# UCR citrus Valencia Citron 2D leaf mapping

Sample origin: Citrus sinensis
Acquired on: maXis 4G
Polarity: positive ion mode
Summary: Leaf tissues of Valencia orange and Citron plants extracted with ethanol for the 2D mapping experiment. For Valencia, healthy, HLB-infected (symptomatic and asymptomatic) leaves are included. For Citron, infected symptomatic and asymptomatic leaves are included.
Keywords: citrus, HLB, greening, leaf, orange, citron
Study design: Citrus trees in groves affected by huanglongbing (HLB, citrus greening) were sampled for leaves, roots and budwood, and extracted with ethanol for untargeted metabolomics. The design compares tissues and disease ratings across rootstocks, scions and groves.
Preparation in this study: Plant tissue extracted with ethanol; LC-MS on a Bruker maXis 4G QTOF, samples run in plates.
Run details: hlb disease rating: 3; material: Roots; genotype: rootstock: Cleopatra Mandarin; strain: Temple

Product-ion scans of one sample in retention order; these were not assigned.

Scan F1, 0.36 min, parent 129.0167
+ (0-15%): 87.0043	110.0565	114.0061	112.0139	84.0295	105.0181	84.0424	110.0060	100.9934 | ++ (15-50%): 111.0051 | +++ (50-100%): 129.0170

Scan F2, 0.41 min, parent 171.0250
+ (0-15%): 130.0271	88.9611	78.9976	147.0220	152.0604	159.0129	150.0146	151.9464	121.0163	130.0843	153.1385	154.1172	84.9582	165.0046	139.0103 | ++ (15-50%): 142.0520 | +++ (50-100%): 171.0250

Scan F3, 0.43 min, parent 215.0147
+ (0-15%): 134.0177	172.0105	176.9996	142.9418	163.0120	154.9588	157.0557	213.0464	131.9731	186.0121	208.9973	135.0112	169.9347	137.0351	186.9669	205.0033 | ++ (15-50%): 191.9875 | +++ (50-100%): 215.0111

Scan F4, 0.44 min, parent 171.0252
+ (0-15%): 102.9692	84.9561	111.0380	125.0064	130.0874	159.1093	115.0397	142.0493	113.1039	130.0037	97.0081	118.9802	124.0424	132.0025	150.0142	125.9837	167.0573	134.9214 | +++ (50-100%): 171.0260

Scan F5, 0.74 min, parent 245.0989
++ (15-50%): 87.0088	177.0626	187.0499	145.0694	187.0793	131.0489	202.9348	229.0791	201.0943	217.9347	217.0132	225.9216	84.0442	208.0262	188.0696	185.0567	229.1438 | +++ (50-100%): 189.0518	210.0743	176.0415	120.0865	175.0420	199.9972	167.0763	190.0569	232.0638

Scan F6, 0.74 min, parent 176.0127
++ (15-50%): 99.0774	116.0660	132.0049	134.9802	120.9828	141.0254	149.0034	158.9656	124.9989	158.0844 | +++ (50-100%): 158.0011	156.9589	176.0114	106.9900

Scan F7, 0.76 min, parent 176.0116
++ (15-50%): 138.9537	106.9861	98.9729	125.0053	157.0155	106.9783 | +++ (50-100%): 156.9639	176.0120	113.9635	122.0153

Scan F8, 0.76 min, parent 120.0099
+ (0-15%): 93.0649	86.0009 | ++ (15-50%): 96.9933	109.0269 | +++ (50-100%): 120.0089

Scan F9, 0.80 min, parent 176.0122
++ (15-50%): 157.0056	125.0028	131.0791	146.9544 | +++ (50-100%): 102.9682	156.9619	139.0365	84.9607	138.9518	158.0416	114.9686	130.0710

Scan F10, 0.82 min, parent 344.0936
+ (0-15%): 165.0704	320.9706	212.9439	97.0319	181.0487	246.0717	169.9746	175.0792	193.0033	246.8958	278.9014	261.0301	230.9337	295.0493	179.1337	219.0058	255.0728	336.9156	185.0373	279.1637	247.1362 | ++ (15-50%): 182.0423	163.0752	152.0425	334.0798 | +++ (50-100%): 344.0931	138.0516

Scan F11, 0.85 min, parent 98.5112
+++ (50-100%): 87.0015	96.0093

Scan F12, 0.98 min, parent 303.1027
+ (0-15%): 301.0532	239.0488	282.9042	149.0406	193.0366	86.0976	189.0549	277.9641	300.9048	284.0742	245.0127	273.0323	260.1027	288.0673	217.0473	234.0307	185.0514 | ++ (15-50%): 259.1029	301.1259 | +++ (50-100%): 303.1013

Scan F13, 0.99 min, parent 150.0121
+ (0-15%): 128.0177	118.0040	134.9368	120.9753	130.0071	113.0183	122.0212	130.0245	113.1177 | ++ (15-50%): 132.0091 | +++ (50-100%): 150.0129

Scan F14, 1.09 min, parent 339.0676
+ (0-15%): 295.0793	273.8524	193.0349	211.0762	270.8692	127.0386	163.0964	291.0602	298.8847	127.0023	143.0043	145.0487	95.0882	280.0065	294.8993	187.9997	243.0460	308.0656	162.0632	249.0314	314.8903	213.0756	253.0566	262.8861	271.0160	83.0474 | +++ (50-100%): 337.1057	339.0698

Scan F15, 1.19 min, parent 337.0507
+ (0-15%): 197.0786	335.0890	267.0677	307.0276	85.0309	139.0813	319.0345	294.9135	251.0680	304.0732	179.0672	188.0603	295.0588	249.0628	115.0747	273.0586	321.1420	129.0182	280.0488	105.0306	155.1030	189.0626	212.1001	126.9986	262.0585	267.9625	151.0350 | +++ (50-100%): 337.0515

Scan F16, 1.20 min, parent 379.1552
+ (0-15%): 202.0817	105.0329	137.0585	232.1228	203.0867	312.0624	165.0871	248.0648	363.6743	256.0410	282.9054	359.0666	370.9730	377.1880	220.0536	303.0580	305.0411	330.0494	152.0357	241.0809	375.0553	377.1221	87.0423	147.0382	119.0817 | ++ (15-50%): 220.0958	151.0361 | +++ (50-100%): 379.1574

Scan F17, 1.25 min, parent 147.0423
+ (0-15%): 78.9957	113.0590	120.0216	87.0420	143.9808 | ++ (15-50%): 119.0480 | +++ (50-100%): 147.0432

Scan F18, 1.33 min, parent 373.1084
+ (0-15%): 163.0399	237.0284	328.1611	371.1304	105.0293	287.1045	124.0373	222.7497	187.0523	264.9713	336.1404	179.0259	197.0091	74.9769	120.9952	150.0602	209.0130	310.1470	318.0926	371.0186	165.0522	129.1018 | ++ (15-50%): 371.1616	147.0450	329.1225	177.0541	170.0780 | +++ (50-100%): 373.1121

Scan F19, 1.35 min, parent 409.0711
+ (0-15%): 147.0426	220.9637	254.9936	142.0646	264.9857	399.1222	127.0294	380.0813	146.0471	115.0908	83.0480	166.0871	201.0090	234.0300	325.0014	261.0136	279.0281	393.9566	232.9886	297.0338	376.1090 | ++ (15-50%): 233.0260	177.0527	145.0274	199.0307	174.9663 | +++ (50-100%): 409.0760	105.0311

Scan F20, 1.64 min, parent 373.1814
+ (0-15%): 232.0674	106.0289	119.0910	269.0874	291.0748	233.0545	353.1003	282.2957	81.0332	91.0602	146.0350	315.0117	326.1176	105.0181	151.0341	237.1019	299.1217	133.0597	148.0440	312.0343 | ++ (15-50%): 147.0431	124.0374	177.0533	250.0667	327.1530 | +++ (50-100%): 371.1671	373.1849	268.0749

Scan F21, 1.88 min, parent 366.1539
+ (0-15%): 346.2583	102.0559	145.0481	185.1124	204.1031	263.0348	276.0789	364.2568	346.1493	208.0647	142.0860	143.0798	184.9824	271.0362	329.1540	109.0649	147.0405	263.1376	320.1588	284.2175	161.0990	189.0078	85.0252	189.0567 | ++ (15-50%): 207.0603	160.0973	175.0399 | +++ (50-100%): 366.1540

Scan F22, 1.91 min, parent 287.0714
+ (0-15%): 199.0903	273.0641	229.0796	169.1232	263.8992	270.2340	266.8984	212.0493	216.0579	146.0639	274.0748	244.9363	265.0693	262.9482	232.0565	84.9553	260.0906	209.0667	207.0648	173.0143	177.0547	201.0088	243.0861	267.9524	105.0338 | ++ (15-50%): 127.0014	197.0149 | +++ (50-100%): 287.0720

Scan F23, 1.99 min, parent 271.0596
+ (0-15%): 240.0537	146.0615	237.0546	202.0498	172.0733	189.0773	178.0536	206.0489	196.0634	103.0506	235.0734	207.0604	224.1078	180.2056 | ++ (15-50%): 202.0856	206.0799	252.0874	238.0717	256.1284	188.0696	253.0891	166.0848	220.0635	264.0564	226.0854	207.0816 | +++ (50-100%): 120.0794	271.0595

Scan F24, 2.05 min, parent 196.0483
++ (15-50%): 116.0582	179.0441	161.0517	161.0359	166.9890	107.0457	136.0869	156.9572	132.0575	192.9779	174.9500	184.0425	181.1782	171.9706	181.0346 | +++ (50-100%): 170.0402	167.0698	161.1163	174.9721	163.0725

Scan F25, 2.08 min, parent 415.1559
+ (0-15%): 235.1574	107.0865	317.0521	287.0759	182.0829	348.1100	145.0549	413.2169	81.0657	413.1684	133.0295	336.1241	131.0620	223.0744	338.1861	367.0389	195.1384	329.0836	171.1066	371.0147	183.0811	319.0360	253.0808	376.8391	378.8818 | ++ (15-50%): 345.0737	347.1000 | +++ (50-100%): 415.1577

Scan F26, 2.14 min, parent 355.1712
+ (0-15%): 216.0497	249.0613	249.1056	183.0233	321.0973	331.0951	179.0653	211.2529	353.0958	333.1142	191.0704	115.0591	127.0384	333.0755	353.1244	138.0668	203.0827	178.0591	353.0534	299.0825	175.0334	233.1032 | ++ (15-50%): 97.0246	167.0724	337.1092	150.0119	234.0184 | +++ (50-100%): 355.1716

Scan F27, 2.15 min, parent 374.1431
+ (0-15%): 322.1038	87.0042 | ++ (15-50%): 339.1067	105.0155	321.0909	177.0414	369.0858	189.0361	85.0266	235.1027	97.0257	159.0294	327.1610	175.0793	109.0284	128.0462	199.0864	147.0314	213.0379	266.0820	341.0995	354.8772 | +++ (50-100%): 91.0533	249.0569	145.0484	374.1472	231.0493	127.0371

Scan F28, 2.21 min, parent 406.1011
+ (0-15%): 333.0695	320.0981	377.0498	361.1609	395.0672	273.0888	115.1325	153.0195	261.0315	137.0920	278.2367	398.0970	234.1563	215.0370	219.0240	189.1505	281.0493	316.0805	207.0672	136.0757	199.9772	275.0304	297.0250	130.0383	166.0876	216.9972	158.0637 | +++ (50-100%): 406.1000

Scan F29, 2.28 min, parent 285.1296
+ (0-15%): 217.1031	185.0436	199.0587	240.8299	160.0478	158.9906	228.0726	242.0640	263.0519	272.0541	182.0855	275.0475	87.0418	240.0749	102.0528	121.1029	164.9664	191.0208	264.0552	269.1503	85.0214	247.0556	248.0962	260.9321	262.9874	162.9877	237.2444 | +++ (50-100%): 285.1302

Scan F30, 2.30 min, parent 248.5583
+ (0-15%): 142.9999	236.0657	98.9782	237.1845	246.1188	219.0545	207.0823	86.0835	231.0470	237.1060	229.0710	123.0414	195.0481	222.0267	85.0255	166.9943	219.1001	170.1066	158.9964	161.0078	165.0690	237.2637 | ++ (15-50%): 203.0228	221.0332	124.9905 | +++ (50-100%): 237.0519	151.0384	246.0570
